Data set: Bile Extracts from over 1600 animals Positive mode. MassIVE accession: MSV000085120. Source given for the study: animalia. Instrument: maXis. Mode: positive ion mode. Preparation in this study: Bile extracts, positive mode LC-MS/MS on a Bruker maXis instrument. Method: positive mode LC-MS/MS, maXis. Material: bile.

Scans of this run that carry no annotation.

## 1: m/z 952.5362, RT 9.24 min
599.504	8
723.506	18
724.480	7
756.568	7
780.560	9
782.429	14
782.567	100
783.558	69
784.561	21
850.562	18

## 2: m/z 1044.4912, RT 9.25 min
146.983	39
599.499	19
600.484	12
723.503	29
782.469	21
782.572	100
783.515	20
783.578	63
784.576	13
808.591	15

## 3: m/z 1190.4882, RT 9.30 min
146.983	14
599.506	10
723.490	17
780.552	12
782.564	100
783.569	36
784.579	8
808.574	11
832.571	10
850.542	12

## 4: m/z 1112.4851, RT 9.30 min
599.496	6
723.488	13
724.491	8
780.536	9
782.480	13
782.567	100
783.560	28
784.563	12
840.528	7
851.551	6

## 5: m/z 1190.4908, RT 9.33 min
146.983	17
599.508	10
723.487	17
780.544	14
782.566	100
783.474	6
783.570	48
784.570	18
808.576	9
850.551	11

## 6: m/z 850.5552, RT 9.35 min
146.982	74
577.517	20
599.500	51
600.502	16
723.497	57
724.495	27
780.566	7
782.568	100
783.575	44
784.572	12

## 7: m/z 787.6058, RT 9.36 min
146.982	31
184.073	100
185.078	6
578.521	6
579.528	5
600.501	11
601.510	5
724.500	6
783.568	8
784.570	5

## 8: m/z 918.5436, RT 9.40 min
146.984	53
577.516	17
599.506	32
600.507	15
723.499	38
724.496	18
782.469	11
782.570	100
783.570	41
784.576	17

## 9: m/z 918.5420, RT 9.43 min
146.983	63
577.517	14
599.499	32
600.505	12
723.491	40
724.447	10
724.493	18
782.569	100
783.574	37
784.573	17

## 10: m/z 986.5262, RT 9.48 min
146.983	30
577.508	7
599.492	17
723.491	30
724.495	10
725.507	7
780.547	13
782.567	100
783.567	46
784.567	14

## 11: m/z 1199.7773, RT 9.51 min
146.983	2
723.452	3
723.490	3
781.552	4
782.555	15
783.572	7
806.558	2
1197.754	6
1197.834	3
1199.775	100

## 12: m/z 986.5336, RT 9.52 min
146.982	37
599.473	11
599.509	10
723.506	27
724.501	20
780.552	10
782.466	16
782.562	100
783.543	28
784.574	15

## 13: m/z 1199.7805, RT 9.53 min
146.984	7
723.482	8
723.514	10
724.485	6
780.542	6
782.569	54
783.575	23
784.590	12
1197.775	6
1199.788	100

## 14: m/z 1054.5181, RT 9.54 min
146.981	18
599.501	11
723.483	14
724.489	10
780.542	12
782.438	10
782.568	100
783.568	48
784.571	14
850.545	9

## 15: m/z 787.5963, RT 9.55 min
146.982	29
184.074	100
185.079	7
578.524	9
579.523	4
600.502	13
601.509	5
724.492	6
783.570	6
784.568	5

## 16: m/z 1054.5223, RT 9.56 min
146.984	16
599.502	14
600.498	8
723.496	18
724.493	10
780.540	11
782.570	100
783.574	46
784.565	14
785.558	7

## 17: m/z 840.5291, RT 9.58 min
146.986	72
184.073	14
226.953	21
577.488	16
578.527	15
599.507	38
600.489	21
723.505	40
782.568	100
783.576	30

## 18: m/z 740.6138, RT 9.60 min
184.073	39
226.944	10
270.975	7
421.215	5
603.519	6
672.622	100
673.454	6
673.548	10
673.624	50
674.621	9

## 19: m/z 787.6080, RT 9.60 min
146.981	26
184.073	100
185.076	4
578.517	7
600.496	11
601.485	5
724.486	6
725.499	4
783.559	7
784.573	6

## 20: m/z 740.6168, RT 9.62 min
184.072	22
185.079	4
226.923	3
226.949	3
603.542	8
672.435	6
672.518	6
672.628	100
673.635	36
674.621	9

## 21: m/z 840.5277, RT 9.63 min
146.982	86
226.956	25
362.927	18
577.510	22
599.449	19
599.493	42
600.503	23
723.489	46
782.572	100
783.550	28

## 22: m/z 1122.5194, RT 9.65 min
146.982	9
600.504	8
723.489	16
724.504	9
780.543	7
782.565	100
783.573	48
784.558	11
850.559	18
851.566	8

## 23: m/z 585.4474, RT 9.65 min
120.002	6
158.959	11
184.883	5
244.985	5
333.167	7
529.393	6
585.449	100

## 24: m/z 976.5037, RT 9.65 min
146.983	17
226.954	11
421.233	15
599.494	33
723.492	34
724.472	18
782.569	100
783.541	38
783.578	42
784.578	18

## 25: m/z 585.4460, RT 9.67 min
175.011	43
175.041	45
176.069	100
216.922	48
283.264	51
512.345	40
529.323	70
529.400	45
530.399	53
583.463	53

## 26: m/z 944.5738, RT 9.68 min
146.983	44
158.966	29
226.912	11
226.953	100
625.502	14
672.623	12
749.494	15
782.570	15
783.586	21
808.591	26

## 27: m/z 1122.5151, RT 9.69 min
599.489	12
723.497	11
780.559	12
782.435	9
782.567	100
783.480	10
783.571	57
784.583	13
850.539	10
851.531	11

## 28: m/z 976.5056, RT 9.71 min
146.983	52
430.908	11
599.505	28
600.496	12
723.480	27
723.517	32
782.572	100
783.572	47
784.554	15
840.540	10

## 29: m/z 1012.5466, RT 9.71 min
158.964	23
184.077	14
226.953	100
599.481	15
723.499	20
749.493	15
782.575	59
783.563	31
808.584	36
809.598	23

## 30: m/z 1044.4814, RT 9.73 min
146.978	15
723.491	15
724.505	13
725.510	10
780.535	11
782.430	13
782.477	17
782.562	100
783.564	50
784.574	11

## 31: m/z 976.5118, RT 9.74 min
146.980	39
158.964	14
226.952	27
430.918	17
577.517	9
599.507	18
723.488	30
724.494	17
782.560	100
783.567	52

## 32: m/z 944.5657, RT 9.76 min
146.983	49
158.967	29
226.949	100
420.872	15
625.526	13
750.512	15
782.565	29
783.571	20
808.585	36
809.576	19

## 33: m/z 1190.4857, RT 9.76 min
146.977	15
599.498	10
723.500	16
724.496	8
780.557	8
782.443	12
782.570	100
783.561	41
784.570	14
850.565	15

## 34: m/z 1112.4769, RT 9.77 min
146.985	10
723.442	9
723.490	9
724.532	11
780.514	12
782.466	16
782.564	100
783.565	45
784.567	17
850.539	9

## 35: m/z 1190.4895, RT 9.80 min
723.499	17
780.553	14
782.461	12
782.570	100
783.478	12
783.572	45
784.572	12
808.565	10
850.541	19
851.568	10

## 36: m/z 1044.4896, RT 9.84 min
146.983	18
226.957	14
599.506	22
723.407	10
723.487	24
724.489	13
780.532	17
782.568	100
783.562	47
784.540	12

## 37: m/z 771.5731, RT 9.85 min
146.978	4
164.005	3
184.074	100
200.955	4
226.953	17
362.924	10
599.498	3
723.508	4
724.440	4
760.538	5

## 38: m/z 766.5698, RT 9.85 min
101.074	15
102.127	12
146.982	14
184.073	100
185.078	35
186.079	17
226.949	13
561.530	7
707.504	8
766.576	8

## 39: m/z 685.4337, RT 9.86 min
685.434	100

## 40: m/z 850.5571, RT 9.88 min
146.982	85
577.519	19
578.522	15
599.496	36
600.494	14
723.493	48
724.500	27
782.422	10
782.572	100
783.575	47

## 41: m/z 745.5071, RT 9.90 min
184.072	100
200.951	19
218.907	7
226.953	11
270.971	10
336.924	16
603.515	15
685.387	13
685.445	25
686.437	17

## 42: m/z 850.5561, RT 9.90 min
146.982	64
577.515	20
578.517	7
599.501	47
600.505	16
723.497	54
724.497	17
782.566	100
783.570	40
784.580	10

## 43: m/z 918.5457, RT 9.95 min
146.982	67
577.511	11
599.501	34
600.504	13
723.496	37
724.493	13
780.553	12
782.570	100
783.579	46
784.569	10

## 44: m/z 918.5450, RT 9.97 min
146.983	76
577.517	15
578.524	10
599.502	41
600.496	13
723.499	40
724.508	21
780.548	11
782.573	100
783.572	53

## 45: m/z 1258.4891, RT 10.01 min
146.987	13
723.479	12
782.567	100
783.573	60
784.578	15
808.602	11
833.589	11
850.546	25
851.524	12
851.572	13

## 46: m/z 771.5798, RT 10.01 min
146.979	10
184.073	100
185.076	5
216.927	4
226.956	37
294.915	4
362.925	9
430.906	5
599.508	5
761.592	4

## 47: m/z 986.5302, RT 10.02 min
146.983	33
421.224	12
578.526	7
599.506	14
723.492	41
724.494	14
780.555	11
782.561	100
783.567	56
784.568	12

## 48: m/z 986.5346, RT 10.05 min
146.983	29
599.504	17
600.505	7
723.497	29
724.488	12
780.513	8
780.565	10
782.569	100
783.572	35
784.567	16

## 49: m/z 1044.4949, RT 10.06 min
146.978	21
226.947	32
362.933	16
420.881	20
723.507	39
724.486	16
780.557	17
782.565	100
783.576	59
784.577	20

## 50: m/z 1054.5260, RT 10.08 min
146.982	24
599.514	11
723.438	9
723.500	21
724.494	14
780.555	9
782.567	100
783.573	56
784.578	11
850.553	7

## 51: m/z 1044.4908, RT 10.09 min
146.982	38
226.943	24
498.896	17
723.456	20
723.502	22
724.494	15
782.531	72
782.573	100
783.574	51
784.575	19

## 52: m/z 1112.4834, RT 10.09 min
146.982	13
226.957	15
599.509	16
723.475	14
723.510	20
782.575	100
783.498	21
783.576	46
784.570	14
850.555	17

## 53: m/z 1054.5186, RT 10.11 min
146.978	19
226.953	8
599.502	13
600.503	8
723.488	28
724.493	10
782.565	100
783.566	40
784.578	14
850.544	7

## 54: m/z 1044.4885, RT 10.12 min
146.980	27
158.963	15
226.947	21
362.930	15
599.491	15
723.498	37
724.503	19
782.572	100
783.560	41
784.562	14

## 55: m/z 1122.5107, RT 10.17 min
146.980	13
599.504	13
723.494	27
780.547	14
782.451	12
782.560	100
783.570	37
784.563	14
850.544	11
851.560	11

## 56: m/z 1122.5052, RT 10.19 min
146.984	11
599.504	11
723.497	18
724.483	6
780.548	8
782.564	100
783.426	6
783.569	41
784.566	13
850.557	16

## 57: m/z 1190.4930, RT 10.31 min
226.951	9
599.498	8
723.449	14
723.488	12
780.555	11
782.569	100
783.570	43
784.569	13
808.584	7
850.561	22

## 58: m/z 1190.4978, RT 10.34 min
146.983	10
723.507	12
780.548	17
782.568	100
783.483	9
783.572	46
784.554	12
808.588	8
850.539	14
850.574	15

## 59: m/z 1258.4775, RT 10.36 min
226.950	10
723.487	16
724.484	12
780.545	10
782.569	100
783.467	10
783.563	35
784.585	10
850.566	32
851.572	12

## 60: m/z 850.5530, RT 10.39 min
146.982	76
577.511	24
578.515	14
599.494	50
600.500	21
723.494	53
724.484	15
782.567	100
783.572	43
784.562	14

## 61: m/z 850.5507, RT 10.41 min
146.981	83
577.515	22
578.520	12
599.500	48
600.496	18
723.489	54
724.493	16
782.563	100
783.567	48
784.564	12

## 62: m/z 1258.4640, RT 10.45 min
146.983	10
780.547	18
782.571	100
782.638	10
783.566	44
784.557	11
809.584	10
850.527	30
851.557	20
852.548	11

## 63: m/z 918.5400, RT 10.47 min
146.982	56
577.514	15
599.499	37
600.501	13
723.494	47
724.497	18
782.456	11
782.565	100
783.573	40
784.568	16

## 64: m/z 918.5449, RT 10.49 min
146.982	73
577.517	22
599.493	29
600.507	20
723.490	51
724.513	15
780.544	10
782.567	100
783.575	52
784.576	12

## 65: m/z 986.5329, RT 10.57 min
146.981	22
226.954	9
577.519	9
599.499	21
600.505	9
723.492	34
724.495	14
782.567	100
783.572	52
784.591	11

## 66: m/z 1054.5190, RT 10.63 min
146.981	16
226.954	16
599.504	16
723.415	7
723.492	21
724.498	16
780.547	11
782.571	100
783.572	47
784.574	14

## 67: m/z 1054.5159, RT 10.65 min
146.983	19
226.949	6
599.501	11
600.499	7
723.489	22
724.507	11
780.559	11
782.571	100
783.573	41
784.586	13

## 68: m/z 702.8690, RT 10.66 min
158.924	3
158.964	25
184.072	8
226.952	100
227.955	10
294.942	5
298.033	4
362.927	11
421.231	4
430.910	6

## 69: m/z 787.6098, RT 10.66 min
146.982	26
184.075	100
185.082	4
578.522	7
579.536	4
600.501	12
601.498	4
724.508	4
725.512	5
783.577	4

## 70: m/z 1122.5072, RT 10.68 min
226.953	10
362.918	8
780.531	8
782.390	7
782.566	100
783.567	49
784.565	20
850.555	50
851.558	24
918.551	9

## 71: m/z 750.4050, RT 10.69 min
146.984	6
226.954	13
270.977	7
616.572	18
686.628	7
709.381	100
710.283	11
710.389	51
711.381	54
712.374	24

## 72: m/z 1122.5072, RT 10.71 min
599.487	11
600.495	10
723.493	22
724.467	8
782.568	100
783.489	13
783.568	44
784.572	13
808.548	6
850.543	17

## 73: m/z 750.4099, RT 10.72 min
226.947	11
270.982	15
616.543	10
616.566	13
617.572	10
709.284	11
709.381	100
710.396	46
711.372	54
712.376	17

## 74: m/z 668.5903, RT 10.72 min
135.008	8
158.963	16
200.952	13
226.948	18
270.991	7
311.291	100
312.294	29
313.293	7
666.633	12
668.592	78

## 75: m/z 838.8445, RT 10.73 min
146.980	18
158.965	11
226.954	100
227.958	6
294.931	8
362.918	22
430.906	18
577.524	6
599.483	7
782.559	11

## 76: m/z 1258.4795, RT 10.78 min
723.500	9
780.549	12
782.563	100
783.557	46
784.578	18
808.586	10
809.585	12
850.559	28
851.561	20
918.552	10

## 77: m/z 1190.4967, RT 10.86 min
600.519	9
723.492	18
724.444	9
780.533	9
782.419	8
782.571	100
783.403	8
783.567	64
784.569	9
850.524	15

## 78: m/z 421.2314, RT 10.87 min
146.979	69
147.989	5
158.956	12
203.043	19
221.055	69
241.180	5
321.086	9
321.142	100
322.135	10
421.229	96

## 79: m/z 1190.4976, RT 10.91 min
146.983	11
226.951	9
362.925	7
723.461	11
782.568	100
783.485	8
783.572	56
784.571	17
850.544	18
851.549	19

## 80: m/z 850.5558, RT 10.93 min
146.983	72
577.509	19
578.526	12
599.505	49
600.495	17
723.494	51
724.500	21
782.569	100
783.577	40
784.585	10

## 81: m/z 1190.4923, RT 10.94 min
146.984	10
226.949	16
430.904	8
723.475	17
780.561	14
782.567	100
783.578	51
784.573	12
808.597	9
850.572	20

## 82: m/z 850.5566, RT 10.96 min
146.982	88
577.522	24
599.502	37
600.504	15
723.496	50
724.499	25
725.494	10
782.571	100
783.575	37
784.587	16

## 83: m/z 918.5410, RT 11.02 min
146.981	63
577.500	15
599.501	32
600.502	15
723.489	50
724.489	16
780.556	8
782.562	100
783.563	43
784.562	15

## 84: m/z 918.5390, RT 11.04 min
146.980	56
577.517	12
578.516	9
599.493	38
600.506	17
723.485	48
724.494	18
782.562	100
783.563	47
784.591	8

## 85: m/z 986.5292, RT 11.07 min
146.983	25
599.501	14
600.502	11
723.496	33
724.501	14
780.535	9
782.452	11
782.567	100
783.572	53
784.585	15

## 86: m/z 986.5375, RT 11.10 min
146.982	45
226.954	11
599.493	20
723.486	26
724.499	24
780.562	9
781.547	7
782.573	100
783.575	51
784.571	18

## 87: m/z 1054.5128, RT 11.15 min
146.980	15
599.497	13
723.462	15
723.494	20
724.495	9
780.515	11
781.545	8
782.568	100
783.570	55
784.567	12

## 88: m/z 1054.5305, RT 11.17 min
226.949	6
723.496	9
780.556	8
782.449	14
782.568	100
783.576	38
784.561	11
850.495	8
850.559	17
851.558	7

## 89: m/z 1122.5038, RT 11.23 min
146.979	12
226.951	9
723.496	16
724.487	13
780.553	10
782.408	8
782.560	100
783.562	52
784.576	10
850.554	17

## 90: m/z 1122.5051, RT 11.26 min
146.983	7
226.953	8
430.897	8
723.500	14
724.497	13
780.556	8
782.562	100
783.572	44
784.572	11
850.552	16

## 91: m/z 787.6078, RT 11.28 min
146.980	18
184.071	100
185.074	7
600.496	6
601.496	8
724.488	7
783.565	11
784.567	11
785.572	6
787.602	5

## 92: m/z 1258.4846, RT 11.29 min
226.953	10
780.526	11
782.562	100
783.468	14
783.571	42
784.567	13
808.571	9
850.522	20
851.552	16
918.546	11

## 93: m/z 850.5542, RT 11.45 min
146.981	85
577.518	23
578.521	10
599.497	41
600.505	20
723.491	54
724.498	21
782.562	100
783.564	46
784.569	11

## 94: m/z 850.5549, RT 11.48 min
146.982	75
577.520	21
599.499	40
600.504	13
723.492	48
724.490	22
780.537	8
782.563	100
783.568	43
784.570	13

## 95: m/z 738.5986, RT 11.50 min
158.961	7
184.073	24
226.943	9
670.381	3
670.409	3
670.490	5
670.609	100
671.476	4
671.617	48
672.625	16

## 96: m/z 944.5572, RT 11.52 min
146.982	28
158.965	33
226.917	13
226.953	100
294.936	11
625.512	14
670.612	17
749.519	17
808.586	30
809.582	16

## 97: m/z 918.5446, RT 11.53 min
146.982	35
226.950	19
577.520	19
599.495	22
600.503	14
723.494	34
724.493	15
780.547	14
782.568	100
783.573	42

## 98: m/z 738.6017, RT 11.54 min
184.037	5
184.076	17
200.953	4
226.954	13
367.253	5
670.468	6
670.610	100
671.520	12
671.614	50
672.606	12

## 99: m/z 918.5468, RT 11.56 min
146.983	56
226.949	23
577.528	18
599.495	34
600.506	16
723.496	42
724.498	18
782.568	100
783.573	50
784.585	12

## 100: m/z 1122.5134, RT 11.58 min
226.953	39
294.938	10
362.931	16
430.916	11
599.491	9
723.497	16
782.573	100
783.579	54
784.578	11
850.548	11

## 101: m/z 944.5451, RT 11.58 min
146.982	68
158.962	27
226.951	100
625.492	20
670.608	16
749.527	21
750.500	21
782.573	21
808.597	60
809.582	39

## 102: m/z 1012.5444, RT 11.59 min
146.984	19
158.967	24
226.953	100
362.924	21
625.516	10
749.525	21
782.549	15
808.568	50
809.541	21
809.585	36

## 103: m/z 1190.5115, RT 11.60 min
146.981	11
226.951	16
430.909	16
723.473	15
723.511	12
780.574	12
782.577	100
783.574	51
784.585	16
850.552	35

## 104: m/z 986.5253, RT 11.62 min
146.982	27
226.952	28
599.503	15
723.488	21
724.501	13
780.551	9
782.565	100
783.567	40
784.567	11
850.534	6

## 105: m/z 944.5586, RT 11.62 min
146.982	62
158.961	22
226.951	100
362.899	15
625.517	26
749.511	27
750.525	17
782.570	19
808.583	55
809.575	31

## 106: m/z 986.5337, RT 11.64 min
146.983	29
158.968	9
226.952	25
599.506	14
723.497	37
724.478	10
782.439	11
782.573	100
783.573	54
784.570	12

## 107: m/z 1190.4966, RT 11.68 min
226.949	15
362.920	9
430.918	8
723.498	8
724.476	8
782.571	100
783.482	13
783.574	31
850.557	10
851.562	10

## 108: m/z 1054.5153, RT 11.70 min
226.951	21
430.916	10
723.491	10
781.561	7
782.454	13
782.572	100
783.572	49
784.577	13
850.560	15
851.538	12

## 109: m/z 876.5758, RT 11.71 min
146.982	78
158.965	21
226.953	36
362.934	17
603.538	29
625.517	48
626.516	18
749.510	55
808.586	100
809.593	37

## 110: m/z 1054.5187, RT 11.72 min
146.982	19
226.950	17
599.505	15
723.444	10
723.500	28
780.552	10
782.569	100
783.566	41
784.566	14
850.549	11

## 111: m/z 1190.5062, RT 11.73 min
226.947	15
723.489	15
782.371	9
782.569	100
783.571	52
808.556	9
850.517	10
850.553	16
850.596	10
851.559	11

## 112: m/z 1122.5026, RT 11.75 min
226.952	15
430.914	13
780.547	11
782.479	22
782.565	100
783.507	21
783.564	43
784.568	17
850.548	35
851.567	19

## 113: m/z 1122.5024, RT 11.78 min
226.952	21
599.493	14
723.489	15
782.458	11
782.566	100
783.565	48
784.495	8
784.561	12
850.556	14
851.552	10

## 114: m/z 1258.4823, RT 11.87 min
226.948	12
782.502	17
782.570	100
783.515	12
783.580	46
808.576	15
809.605	12
850.532	31
851.517	12
851.564	15

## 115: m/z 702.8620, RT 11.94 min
135.001	3
158.966	43
226.950	100
227.956	11
228.952	3
240.090	2
294.940	9
298.016	2
362.923	6
700.658	7

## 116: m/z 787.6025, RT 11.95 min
146.981	10
184.073	100
185.075	5
226.951	4
600.495	6
601.511	6
724.497	9
783.567	13
784.570	8
787.601	6

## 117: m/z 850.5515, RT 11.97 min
146.981	77
164.991	9
577.515	15
599.498	43
600.497	18
723.491	41
724.493	21
782.565	100
783.571	35
784.563	12

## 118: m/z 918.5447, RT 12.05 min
146.982	59
226.950	13
577.508	13
599.500	42
600.515	10
723.493	40
724.501	21
782.569	100
783.571	43
784.577	12
